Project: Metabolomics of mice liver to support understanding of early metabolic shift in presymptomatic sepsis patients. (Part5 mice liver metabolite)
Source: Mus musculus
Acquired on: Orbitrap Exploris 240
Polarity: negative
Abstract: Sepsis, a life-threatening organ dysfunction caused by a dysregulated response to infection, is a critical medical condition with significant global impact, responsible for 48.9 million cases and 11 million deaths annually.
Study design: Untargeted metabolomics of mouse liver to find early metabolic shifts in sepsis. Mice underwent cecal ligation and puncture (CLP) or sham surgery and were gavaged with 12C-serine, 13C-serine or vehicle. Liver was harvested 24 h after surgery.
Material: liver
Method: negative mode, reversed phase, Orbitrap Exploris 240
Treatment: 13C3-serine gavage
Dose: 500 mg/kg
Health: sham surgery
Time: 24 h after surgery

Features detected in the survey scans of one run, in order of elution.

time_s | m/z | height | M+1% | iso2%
253 | 193.877 | 4.0e4 | - | -
254 | 237.930 | 4.6e4 | - | -
254 | 263.866 | 3.7e4 | - | -
255 | 352.013 | 5.2e4 | - | -
255 | 362.042 | 4.0e4 | - | -
256 | 274.973 | 1.9e5 | - | -
256 | 239.903 | 1.7e5 | - | -
256 | 264.945 | 1.3e5 | - | -
256 | 130.051 | 1.3e5 | - | -
256 | 279.954 | 1.2e5 | - | -
256 | 234.956 | 9.8e4 | - | -
256 | 257.914 | 9.1e4 | - | -
256 | 380.886 | 7.0e4 | - | -
256 | 325.959 | 6.1e4 | - | -
256 | 310.950 | 5.1e4 | - | -
256 | 207.976 | 4.5e4 | - | -
256 | 266.942 | 4.4e4 | - | -
256 | 302.943 | 4.3e4 | - | -
256 | 300.921 | 4.0e4 | - | -
256 | 136.028 | 3.9e4 | - | -
256 | 88.040 | 3.8e4 | - | -
256 | 397.889 | 3.8e4 | - | -
256 | 426.892 | 3.7e4 | - | -
257 | 256.955 | 8.1e4 | - | -
257 | 285.909 | 3.7e4 | - | -
257 | 229.874 | 2.1e5 | - | -
257 | 286.189 | 1.8e5 | - | -
257 | 117.019 | 1.2e5 | - | -
257 | 323.029 | 1.1e5 | - | -
257 | 234.928 | 5.6e4 | - | -
257 | 173.093 | 3.8e4 | - | -
258 | 275.880 | 4.2e4 | - | -
259 | 238.858 | 5.3e4 | - | -
259 | 265.851 | 4.7e4 | - | -
260 | 162.839 | 2.7e5 | - | -
260 | 219.845 | 1.8e5 | - | -
260 | 180.900 | 1.6e5 | - | -
260 | 221.842 | 1.3e5 | - | -
260 | 128.878 | 8.8e4 | - | -
260 | 183.848 | 7.4e4 | - | -
260 | 248.887 | 5.5e4 | - | -
260 | 185.845 | 5.2e4 | - | -
260 | 182.897 | 5.1e4 | - | -
260 | 193.877 | 4.2e4 | - | -
260 | 155.874 | 1.9e5 | - | -
260 | 157.872 | 1.3e5 | - | -
260 | 231.871 | 9.0e4 | - | -
260 | 253.965 | 4.8e4 | - | -
260 | 197.890 | 4.7e4 | - | -
261 | 123.902 | 1.4e5 | - | -
261 | 161.850 | 1.4e5 | - | -
261 | 163.847 | 1.3e5 | - | -
261 | 238.875 | 1.3e5 | - | -
261 | 209.834 | 1.2e5 | - | -
261 | 303.913 | 9.7e4 | - | -
261 | 187.873 | 8.7e4 | - | -
261 | 197.808 | 7.1e4 | - | -
261 | 213.873 | 6.9e4 | - | -
261 | 275.919 | 6.7e4 | - | -
261 | 228.846 | 6.4e4 | - | -
261 | 257.819 | 6.4e4 | - | -
261 | 255.822 | 6.1e4 | - | -
261 | 283.856 | 5.9e4 | - | -
261 | 265.890 | 5.7e4 | - | -
261 | 240.872 | 5.1e4 | - | -
261 | 195.811 | 5.0e4 | - | -
261 | 242.887 | 4.9e4 | - | -
261 | 165.844 | 4.4e4 | - | -
261 | 210.879 | 4.3e4 | - | -
261 | 285.853 | 4.2e4 | - | -
262 | 293.885 | 1.0e5 | - | -
262 | 252.916 | 7.3e4 | - | -
262 | 656.715 | 7.1e4 | - | -
262 | 211.918 | 6.0e4 | - | -
262 | 309.856 | 4.2e4 | - | -
262 | 496.790 | 4.0e4 | 41 | 102
262 | 199.805 | 3.7e4 | - | -
262 | 218.067 | 4.9e4 | - | -
263 | 244.130 | 4.7e4 | - | -
263 | 262.087 | 4.3e4 | - | -
263 | 679.213 | 3.7e4 | 59 | -
264 | 315.968 | 1.4e5 | - | -
264 | 483.928 | 1.3e5 | - | -
264 | 305.940 | 1.3e5 | - | -
264 | 267.099 | 1.2e5 | - | -
264 | 314.960 | 8.4e4 | - | -
264 | 370.994 | 8.0e4 | - | -
264 | 307.937 | 7.6e4 | - | -
264 | 425.922 | 7.2e4 | - | -
264 | 362.042 | 4.6e4 | - | -
264 | 317.965 | 4.5e4 | - | -
264 | 187.109 | 4.4e4 | - | -
264 | 352.013 | 4.2e4 | - | -
264 | 280.999 | 4.2e4 | - | -
264 | 396.919 | 4.0e4 | - | -
264 | 341.984 | 4.0e4 | - | -
264 | 367.000 | 3.8e4 | - | -
265 | 360.966 | 5.5e4 | - | -
265 | 572.081 | 5.1e4 | - | -
265 | 340.908 | 5.0e4 | - | -
265 | 342.905 | 4.9e4 | - | -
265 | 350.937 | 4.9e4 | - | -
265 | 304.932 | 4.0e4 | - | -
265 | 352.934 | 3.9e4 | - | -
265 | 336.168 | 7.7e4 | - | -
265 | 138.907 | 4.6e4 | - | -
266 | 134.865 | 2.8e5 | - | -
266 | 136.910 | 1.5e5 | - | -
266 | 126.881 | 1.4e5 | - | -
266 | 164.836 | 8.6e4 | - | -
266 | 326.830 | 6.6e4 | - | -
267 | 160.842 | 2.8e5 | 3 | -
267 | 205.065 | 1.4e5 | - | -
267 | 136.863 | 1.1e5 | - | -
267 | 172.868 | 8.2e4 | - | -
267 | 231.098 | 5.9e4 | - | -
267 | 153.900 | 4.1e4 | - | -
267 | 275.880 | 4.0e4 | - | -
267 | 219.081 | 2.2e5 | - | -
267 | 221.842 | 1.2e5 | - | -
267 | 248.904 | 8.4e4 | - | -
267 | 197.808 | 7.2e4 | - | -
267 | 170.833 | 6.7e4 | - | -
267 | 257.819 | 6.6e4 | - | -
267 | 255.822 | 6.5e4 | - | -
267 | 267.146 | 5.0e4 | - | -
267 | 168.836 | 4.9e4 | - | -
267 | 364.003 | 4.4e4 | - | -
267 | 172.830 | 3.6e4 | - | -
268 | 100.934 | 2.4e5 | - | -
268 | 219.845 | 1.9e5 | - | -
268 | 163.847 | 1.6e5 | - | -
268 | 161.850 | 1.6e5 | - | -
268 | 209.834 | 1.4e5 | - | -
268 | 219.863 | 1.3e5 | - | -
268 | 238.875 | 1.3e5 | - | -
268 | 199.899 | 1.0e5 | - | -
268 | 293.885 | 1.0e5 | - | -
268 | 187.873 | 9.8e4 | - | -
268 | 129.867 | 9.8e4 | - | -
268 | 275.919 | 8.7e4 | - | -
268 | 148.879 | 8.7e4 | - | -
268 | 303.913 | 8.4e4 | - | -
268 | 153.913 | 8.1e4 | - | -
268 | 133.907 | 8.0e4 | - | -
268 | 211.918 | 7.9e4 | - | -
268 | 189.870 | 7.6e4 | - | -
268 | 308.162 | 7.0e4 | - | -
268 | 283.856 | 6.9e4 | - | -
268 | 213.873 | 6.7e4 | - | -
268 | 123.878 | 6.4e4 | - | -
268 | 228.846 | 6.3e4 | - | -
268 | 252.916 | 6.2e4 | - | -
268 | 195.811 | 6.2e4 | - | -
268 | 265.890 | 6.2e4 | - | -
268 | 165.844 | 5.6e4 | - | -
268 | 91.912 | 5.4e4 | - | -
268 | 122.894 | 5.1e4 | - | -
268 | 220.909 | 5.0e4 | - | -
268 | 167.928 | 4.6e4 | - | -
268 | 230.843 | 4.4e4 | - | -
268 | 143.884 | 4.3e4 | - | -
268 | 285.853 | 4.2e4 | - | -
268 | 210.879 | 4.2e4 | - | -
268 | 169.907 | 4.2e4 | - | -
270 | 232.931 | 1.9e5 | 14 | -
270 | 188.941 | 1.5e5 | 12 | -
270 | 664.057 | 1.3e5 | - | -
270 | 633.127 | 1.2e5 | 38 | 37
270 | 229.937 | 9.2e4 | - | -
270 | 143.952 | 7.1e4 | - | -
270 | 665.564 | 7.1e4 | - | -
270 | 111.009 | 7.1e4 | - | -
270 | 185.947 | 6.4e4 | - | -
270 | 764.990 | 6.2e4 | - | -
270 | 299.919 | 5.9e4 | - | -
270 | 157.931 | 5.7e4 | - | -
270 | 766.993 | 5.7e4 | - | -
270 | 175.942 | 5.7e4 | - | -
270 | 189.940 | 4.2e4 | - | -
270 | 186.934 | 3.9e4 | - | -
271 | 247.962 | 1.4e5 | - | -
271 | 103.040 | 1.3e5 | - | -
271 | 343.995 | 1.2e5 | 16 | -
272 | 237.934 | 1.0e5 | - | -
272 | 468.016 | 5.9e4 | - | -
272 | 227.905 | 5.3e4 | - | -
272 | 229.902 | 4.1e4 | - | -
273 | 313.959 | 2.1e5 | - | -
273 | 108.020 | 2.0e5 | - | -
273 | 276.899 | 1.3e5 | - | -
273 | 286.928 | 1.2e5 | - | -
273 | 152.023 | 1.1e5 | - | -
273 | 337.960 | 7.0e4 | - | -
273 | 250.951 | 6.7e4 | - | -
273 | 364.981 | 6.4e4 | - | -
273 | 288.925 | 4.8e4 | - | -
273 | 442.887 | 4.5e4 | - | -
273 | 279.954 | 3.8e4 | - | -
274 | 239.903 | 1.5e5 | - | -
